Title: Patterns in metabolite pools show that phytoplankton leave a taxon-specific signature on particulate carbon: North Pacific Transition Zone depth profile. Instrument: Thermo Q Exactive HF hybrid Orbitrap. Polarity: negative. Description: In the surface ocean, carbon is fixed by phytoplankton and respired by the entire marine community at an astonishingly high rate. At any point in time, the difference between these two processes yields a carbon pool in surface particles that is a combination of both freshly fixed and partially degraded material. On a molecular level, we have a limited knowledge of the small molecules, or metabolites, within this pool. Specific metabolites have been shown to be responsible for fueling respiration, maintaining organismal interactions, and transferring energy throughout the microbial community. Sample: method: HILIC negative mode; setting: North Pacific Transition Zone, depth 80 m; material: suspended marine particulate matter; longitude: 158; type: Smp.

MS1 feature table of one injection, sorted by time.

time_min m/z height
11.00 549.332 3.6e4
11.00 284.956 3.0e4
11.00 70.934 2.4e4
11.00 697.664 2.1e4
11.02 490.491 2.7e5
11.02 491.489 2.0e5
11.02 426.989 1.7e5
11.02 551.995 1.5e5
11.02 445.988 1.2e5
11.02 658.668 1.1e5
11.02 659.333 1.1e5
11.02 642.331 9.2e4
11.02 675.670 8.5e4
11.02 410.653 8.4e4
11.02 642.997 8.3e4
11.02 698.662 5.9e4
11.02 499.324 5.2e4
11.02 534.993 4.9e4
11.02 534.326 4.4e4
11.02 430.318 4.2e4
11.02 644.329 4.0e4
11.02 679.663 4.0e4
11.02 817.675 3.8e4
11.02 874.674 2.4e4
11.04 461.992 2.9e5
11.04 517.991 2.8e5
11.04 382.487 2.6e5
11.04 381.488 2.0e5
11.04 517.325 1.5e5
11.04 658.002 1.1e5
11.04 496.329 8.7e4
11.04 786.336 8.3e4
11.04 425.658 8.0e4
11.04 787.001 7.5e4
11.04 604.998 6.6e4
11.04 586.665 6.0e4
11.04 549.998 5.4e4
11.04 482.656 4.7e4
11.04 747.672 4.2e4
11.04 440.483 3.9e4
11.04 585.999 3.5e4
11.04 607.661 3.2e4
11.04 502.986 2.8e4
11.04 323.442 2.7e4
11.04 70.913 2.4e4
11.04 405.942 2.2e4
11.05 383.485 2.6e5
11.05 435.490 1.8e5
11.05 465.986 1.5e5
11.05 544.493 1.1e5
11.05 276.480 9.3e4
11.05 678.998 7.6e4
11.05 572.991 5.6e4
11.05 540.499 5.2e4
11.05 757.503 4.2e4
11.05 404.944 4.0e4
11.05 128.968 3.0e4
11.05 520.985 2.7e4
11.07 305.977 2.7e5
11.07 623.000 1.6e5
11.07 513.997 1.2e5
11.07 621.002 6.9e4
11.07 277.479 5.0e4
11.07 141.972 3.5e4
11.07 402.946 2.6e4
11.08 624.996 1.6e5
11.08 143.969 3.3e4
11.11 126.903 3.9e5
11.11 138.920 3.6e5
11.11 204.849 2.8e5
11.11 208.843 2.7e5
11.11 214.859 2.4e5
11.11 212.862 1.9e5
11.11 155.059 1.8e5
11.13 100.970 2.1e5
11.13 169.917 1.7e5
11.13 226.907 9.9e4
11.13 212.906 7.5e4
11.13 96.723 6.2e4
11.13 214.904 4.7e4
11.14 134.894 3.8e5
11.14 171.831 2.8e5
11.14 118.903 1.5e5
11.14 138.859 1.4e5
11.14 136.891 1.3e5
11.14 168.836 1.1e5
11.14 61.026 8.0e4
11.14 119.985 6.6e4
11.14 162.893 6.3e4
11.14 135.894 5.1e4
11.16 60.870 2.3e5
11.16 122.951 2.1e5
11.16 170.833 1.4e5
11.16 110.934 9.4e4
11.16 97.215 6.2e4
11.17 108.937 2.6e5
11.17 210.938 1.6e5
11.17 196.065 1.3e5
11.19 60.983 4.2e5
11.19 142.917 3.8e5
11.19 140.919 3.5e5
11.19 60.979 9.7e4
11.19 209.942 9.2e4
11.20 128.032 3.1e5
11.22 151.951 2.9e5
11.22 99.969 2.9e5
11.22 166.928 1.3e5
11.22 95.975 9.5e4
11.22 311.898 8.8e4
11.22 96.951 7.5e4
11.22 172.830 7.2e4
11.23 208.941 2.0e5
11.23 227.528 1.2e5
11.23 76.969 9.2e4
11.23 101.959 7.1e4
11.23 174.828 4.6e4
11.25 145.051 3.2e5
11.25 96.954 2.2e5
11.25 95.957 1.8e5
11.25 122.035 1.5e5
11.25 140.965 6.9e4
11.25 310.898 6.9e4
11.25 147.067 6.0e4
11.25 135.006 5.6e4
11.26 112.985 2.0e5
11.26 134.960 8.9e4
11.28 115.003 1.3e5
11.28 150.067 8.5e4
11.28 135.982 7.9e4
11.28 120.900 6.1e4
11.29 121.955 5.6e4
11.31 178.945 9.5e4
11.31 61.009 8.4e4
11.31 93.008 8.4e4
11.32 249.977 3.1e5
11.32 180.813 1.5e5
11.32 96.918 6.4e4
11.32 286.038 6.2e4
11.34 178.815 2.6e5
11.34 61.036 1.7e5
11.34 134.035 1.3e5
11.34 107.024 1.0e5
11.34 249.971 9.9e4
11.34 74.961 9.4e4
11.35 129.091 1.0e5
11.35 88.003 7.5e4
11.37 120.954 4.0e5
11.37 121.051 1.3e5
11.37 97.019 6.9e4
11.38 95.024 1.2e5
11.38 81.045 9.6e4
11.38 60.974 9.4e4
11.38 104.985 8.3e4
11.38 82.029 8.2e4
11.38 90.009 4.9e4
11.38 125.035 4.2e4
11.40 159.067 1.1e5
11.40 215.056 6.5e4
11.40 138.019 5.6e4
11.41 120.056 2.0e5
11.41 118.040 1.5e5
11.41 133.051 1.5e5
11.41 186.078 1.4e5
11.41 105.045 1.1e5
11.41 123.055 6.9e4
11.41 173.046 6.0e4
11.43 145.061 1.4e5
11.43 173.828 8.1e4
11.44 176.817 1.7e5
11.44 154.944 1.2e5
11.44 171.139 7.2e4
11.44 161.045 5.5e4
11.46 97.215 6.4e4
11.47 248.054 2.2e5
11.47 86.024 9.1e4
11.49 60.870 3.8e5
11.49 170.996 1.1e5
11.49 168.050 8.7e4
11.50 143.071 7.0e4
11.50 137.940 6.5e4
11.50 104.985 5.4e4
11.52 169.833 3.7e5
11.52 147.029 9.2e4
11.54 167.836 3.6e5
11.54 61.002 2.6e5
11.54 148.051 2.0e5
11.54 228.905 7.3e4
11.54 110.035 6.8e4
11.55 117.018 1.1e5
11.57 257.940 7.4e4
11.58 136.051 1.3e5
11.58 60.974 1.2e5
11.58 212.835 9.7e4
11.58 123.056 9.3e4
11.58 158.008 8.3e4
11.60 91.029 2.1e5
11.61 116.906 1.7e5
11.61 135.982 9.3e4
11.61 143.071 7.0e4
11.63 352.147 2.5e5
